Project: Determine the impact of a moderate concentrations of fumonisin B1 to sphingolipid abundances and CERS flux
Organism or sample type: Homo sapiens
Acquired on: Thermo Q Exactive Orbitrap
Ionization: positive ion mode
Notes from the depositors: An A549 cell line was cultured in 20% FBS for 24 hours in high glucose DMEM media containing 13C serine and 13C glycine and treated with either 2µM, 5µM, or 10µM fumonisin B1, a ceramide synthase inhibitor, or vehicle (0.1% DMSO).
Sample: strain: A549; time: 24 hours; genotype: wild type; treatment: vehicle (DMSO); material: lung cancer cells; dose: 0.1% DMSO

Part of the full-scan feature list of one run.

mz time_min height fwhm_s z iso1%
788.295 11.63 1.5e6 5 - -
739.509 11.63 8.1e5 8 - -
822.591 11.63 5.7e5 6 - -
1466.043 11.63 4.2e5 3 - -
648.497 11.63 3.5e5 4 - -
1450.121 11.64 1.3e6 5 1 87
719.532 11.64 2.0e6 8 - -
842.304 11.64 1.7e6 8 - -
714.541 11.64 1.4e6 8 1 70
1530.090 11.64 8.0e5 8 - -
788.556 11.64 7.9e5 5 - -
1573.104 11.64 7.7e5 9 - -
1474.122 11.64 6.1e5 9 - -
1468.075 11.65 1.4e6 5 1 53
1640.164 11.65 1.2e6 5 1 106
1486.085 11.65 1.1e6 5 1 94
859.331 11.65 9.1e5 16 - -
1473.945 11.65 5.4e5 3 - -
1548.098 11.66 2.0e6 5 1 84
754.574 11.66 1.2e6 5 1 57
1072.308 11.66 1.2e6 5 1 86
1462.084 11.66 7.3e5 5 1 60
649.519 11.67 2.0e6 4 1 49
1578.144 11.67 1.3e6 5 1 88
821.588 11.67 1.3e6 18 - -
846.541 11.67 1.2e6 6 - -
1531.095 11.67 9.7e5 3 1 63
917.612 11.67 9.5e5 6 1 46
730.574 11.67 9.1e5 10 - -
812.520 11.67 7.3e5 5 1 57
1471.938 11.67 4.9e5 4 - -
1438.122 11.67 4.7e5 4 - -
1533.158 11.68 1.0e6 5 1 63
1557.111 11.68 8.9e5 4 - -
1598.114 11.68 7.3e5 4 1 94
1537.098 11.68 7.2e5 6 - -
1507.054 11.68 4.5e5 4 - -
1457.080 11.68 3.3e5 4 - -
1509.164 11.69 1.7e6 5 1 81
731.578 11.69 7.0e5 6 - -
645.582 11.69 4.5e5 4 - -
1455.913 11.69 4.0e5 3 - -
728.522 11.69 3.6e5 6 - -
717.637 11.69 3.2e5 3 - -
1642.175 11.70 5.7e5 13 - -
726.534 11.70 5.3e5 5 - -
1483.146 11.70 3.9e5 4 - -
845.601 11.71 2.1e6 7 - -
1525.102 11.71 2.0e6 5 1 88
1535.177 11.71 1.5e6 5 1 91
812.597 11.71 1.3e6 6 - -
1494.089 11.71 8.3e5 4 1 73
932.612 11.71 7.7e5 5 1 51
842.590 11.71 7.4e5 6 - -
847.544 11.71 6.1e5 6 - -
1596.178 11.71 3.6e5 5 - -
1451.087 11.71 3.1e5 4 - -
778.574 11.71 1.1e6 7 1 55
719.605 11.71 1.1e6 3 1 59
1515.062 11.71 8.8e5 4 1 58
1556.063 11.71 6.2e5 5 - -
1456.120 11.71 6.2e5 4 - -
1604.161 11.71 6.0e5 8 1 85
1558.072 11.71 4.9e5 4 - -
1462.120 11.71 4.4e5 6 - -
721.613 11.72 1.3e6 4 1 49
1508.066 11.72 1.2e6 4 1 104
909.620 11.72 4.3e5 4 - -
856.321 11.72 4.2e5 6 - -
1475.128 11.72 4.0e5 5 - -
858.279 11.73 1.3e6 4 - -
563.503 11.73 1.0e6 7 - -
930.606 11.73 8.1e5 4 1 61
1464.136 11.73 6.8e5 6 - -
779.541 11.73 4.4e5 4 - -
624.418 11.73 3.2e5 4 - -
846.602 11.74 1.4e6 13 1 54
533.493 11.74 9.2e5 6 - -
705.581 11.74 9.1e5 12 - -
839.632 11.74 5.6e5 5 - -
859.331 11.74 4.4e5 5 - -
922.787 11.74 4.2e5 9 - -
1175.331 11.74 4.0e5 9 2 115
744.580 11.74 3.7e5 7 - -
1420.074 11.74 3.6e5 4 - -
1555.056 11.74 3.4e5 4 - -
1440.043 11.75 6.0e5 4 1 113
1463.125 11.75 4.7e5 4 - -
908.616 11.75 4.6e5 10 - -
799.594 11.75 3.5e5 2 - -
738.541 11.76 1.2e6 8 1 55
818.567 11.76 8.7e5 10 - -
822.541 11.76 8.6e5 7 1 65
696.494 11.76 7.4e5 6 - -
1506.902 11.76 7.2e5 5 1 105
668.619 11.76 7.1e5 5 - -
1643.182 11.76 5.8e5 10 - -
564.507 11.76 4.3e5 7 - -
1601.135 11.76 4.2e5 3 1 79
1579.148 11.76 4.1e5 4 - -
629.551 11.76 3.7e5 6 - -
859.282 11.76 3.6e5 7 - -
856.583 11.77 1.8e6 9 1 60
710.305 11.77 5.4e5 3 - -
854.246 11.77 5.2e5 3 - -
369.351 11.77 4.1e5 10 - -
1562.112 11.77 3.6e5 6 - -
872.770 11.77 2.9e5 9 - -
940.683 11.77 8.6e5 5 - -
892.322 11.77 5.1e5 3 - -
1176.830 11.77 3.3e5 3 - -
1557.165 11.78 1.9e6 6 - -
753.588 11.78 1.3e6 4 1 64
723.660 11.78 1.2e6 4 1 52
1490.156 11.78 8.4e5 5 - -
1538.115 11.78 8.4e5 6 - -
538.519 11.79 1.9e6 5 1 39
768.591 11.79 1.2e6 3 - -
1281.841 11.79 1.1e6 4 1 81
812.557 11.79 9.2e5 2 - -
894.257 11.79 6.7e5 10 - -
1556.106 11.79 6.5e5 6 - -
651.535 11.79 6.2e5 8 - -
1436.142 11.79 4.2e5 7 - -
1488.139 11.79 3.9e5 3 - -
1480.130 11.80 1.9e6 4 1 106
1450.122 11.80 1.3e6 5 1 87
1580.163 11.80 1.3e6 7 1 90
540.526 11.80 1.0e6 5 - -
1524.138 11.80 9.7e5 4 1 91
1476.099 11.81 1.5e6 4 1 73
589.519 11.81 1.4e6 5 - -
1520.105 11.81 7.3e5 5 - -
1491.158 11.81 6.6e5 5 - -
697.477 11.81 4.6e5 3 - -
489.415 11.81 4.1e5 15 - -
1464.103 11.82 9.4e5 4 1 124
590.522 11.82 9.0e5 4 - -
1408.075 11.82 8.3e5 4 1 88
819.592 11.82 6.0e5 5 - -
828.590 11.83 6.8e5 6 1 64
1557.111 11.83 6.0e5 4 - -
752.519 11.83 5.2e5 4 - -
1485.157 11.83 5.0e5 4 - -
816.554 11.83 4.7e5 9 - -
1437.146 11.83 4.0e5 5 - -
1516.066 11.84 1.7e6 3 1 48
1532.106 11.84 1.7e6 6 1 84
633.581 11.84 1.1e6 7 1 52
1514.057 11.84 1.0e6 5 1 93
778.537 11.84 9.2e5 6 - -
1521.110 11.84 9.0e5 4 - -
444.420 11.84 5.4e5 3 - -
385.273 11.84 5.0e5 3 - -
1606.178 11.84 4.9e5 8 - -
788.556 11.84 2.0e6 4 1 40
818.591 11.84 1.4e6 6 - -
1496.050 11.84 1.2e6 2 1 97
1551.158 11.84 6.4e5 5 - -
1504.069 11.84 5.7e5 3 1 93
1582.120 11.84 5.7e5 3 1 86
664.457 11.84 4.4e5 4 - -
884.617 11.85 1.3e6 9 1 73
613.519 11.85 1.1e6 4 1 44
891.301 11.85 8.8e5 3 - -
874.274 11.85 8.2e5 4 - -
1467.061 11.85 7.3e5 3 - -
911.283 11.85 7.2e5 6 - -
814.573 11.85 7.2e5 3 - -
794.627 11.85 4.6e5 2 - -
794.596 11.86 1.9e6 7 - -
551.503 11.86 9.8e5 4 - -
1600.168 11.86 6.5e5 2 - -
1455.064 11.86 5.6e5 3 - -
1471.094 11.86 3.9e5 3 - -
321.173 11.86 2.8e5 5 - -
1492.066 11.87 2.0e6 4 1 80
1490.055 11.87 1.4e6 3 1 84
863.307 11.87 1.4e6 3 - -
1490.107 11.87 1.2e6 6 - -
1442.097 11.87 1.1e6 3 - -
1490.908 11.87 1.0e6 3 - -
1480.070 11.87 1.0e6 4 - -
1476.138 11.87 7.7e5 8 1 91
1435.095 11.87 5.6e5 4 - -
1558.120 11.88 1.9e6 5 1 77
1503.157 11.88 1.3e6 11 - -
1496.105 11.88 1.1e6 6 1 104
1478.061 11.88 6.4e5 4 1 93
1576.169 11.88 5.5e5 3 - -
364.261 11.89 1.8e6 5 1 28
1506.088 11.89 1.5e6 5 1 129
1492.120 11.89 1.4e6 8 1 97
484.282 11.89 1.2e6 4 - -
1470.030 11.89 6.7e5 2 1 118
1444.105 11.89 4.6e5 3 - -
355.069 11.89 4.3e5 3 - -
361.273 11.90 1.6e6 5 - -
757.622 11.90 1.1e6 6 1 61
1425.051 11.90 1.0e6 3 - -
